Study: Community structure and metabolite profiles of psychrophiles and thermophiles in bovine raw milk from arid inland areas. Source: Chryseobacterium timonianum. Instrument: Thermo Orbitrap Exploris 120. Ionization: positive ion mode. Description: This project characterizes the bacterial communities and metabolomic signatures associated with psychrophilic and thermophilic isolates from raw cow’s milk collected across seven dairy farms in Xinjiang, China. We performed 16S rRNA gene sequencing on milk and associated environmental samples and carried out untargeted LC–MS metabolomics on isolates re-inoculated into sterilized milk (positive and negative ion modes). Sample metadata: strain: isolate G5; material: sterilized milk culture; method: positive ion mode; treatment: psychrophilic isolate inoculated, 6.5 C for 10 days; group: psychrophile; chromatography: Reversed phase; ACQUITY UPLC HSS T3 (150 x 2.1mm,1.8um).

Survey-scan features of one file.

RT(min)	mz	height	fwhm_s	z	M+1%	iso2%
3.91	427.2650	8.1e4	7	-	-	-
3.91	743.4331	5.5e4	6	-	-	-
3.91	295.1159	5.0e4	3	-	-	-
3.91	487.2393	4.4e4	2	-	-	-
3.91	320.9515	1.2e5	8	-	-	-
3.91	331.7073	3.7e4	7	-	-	-
3.91	509.2215	3.6e4	3	-	-	-
3.92	171.0995	3.0e5	3	1	9	-
3.92	103.0755	2.8e5	3	-	-	-
3.92	117.0912	1.3e5	3	-	-	-
3.92	640.8953	6.5e4	7	-	-	-
3.92	285.1967	4.4e4	2	-	-	-
3.92	166.1440	3.9e4	2	-	-	-
3.93	178.1230	6.3e4	3	-	-	-
3.93	220.0972	7.8e4	2	-	-	-
3.93	260.0898	7.5e4	2	-	-	-
3.93	176.0709	4.3e4	2	-	-	-
3.94	238.1078	1.3e5	2	-	-	-
3.94	345.8997	9.7e4	3	3	62	-
3.94	345.2407	5.3e4	5	-	-	-
3.94	518.3460	4.8e4	3	-	-	-
3.94	534.3132	3.6e4	3	-	-	-
3.94	564.3601	1.9e5	3	1	28	-
3.94	196.1311	3.6e4	2	-	-	-
3.95	394.2336	7.3e4	3	2	47	-
3.95	350.2071	6.8e4	3	2	43	-
3.95	174.1492	5.7e4	2	-	-	-
3.95	547.3335	4.4e4	2	-	-	-
3.95	331.2246	4.2e4	3	-	-	-
3.95	230.1404	4.7e4	9	-	-	-
3.95	258.0976	4.5e4	3	-	-	-
3.95	518.8479	4.2e4	4	-	-	-
3.96	356.9622	3.6e4	2	-	-	-
3.96	128.1072	3.6e4	4	-	-	-
3.96	460.2553	6.1e4	2	-	-	-
3.96	345.5747	4.4e4	4	-	-	-
3.97	548.2925	6.5e4	3	-	-	-
3.97	356.7115	4.1e4	8	-	-	-
3.98	380.8864	1.3e5	3	3	62	-
3.98	249.1126	5.3e4	3	-	-	-
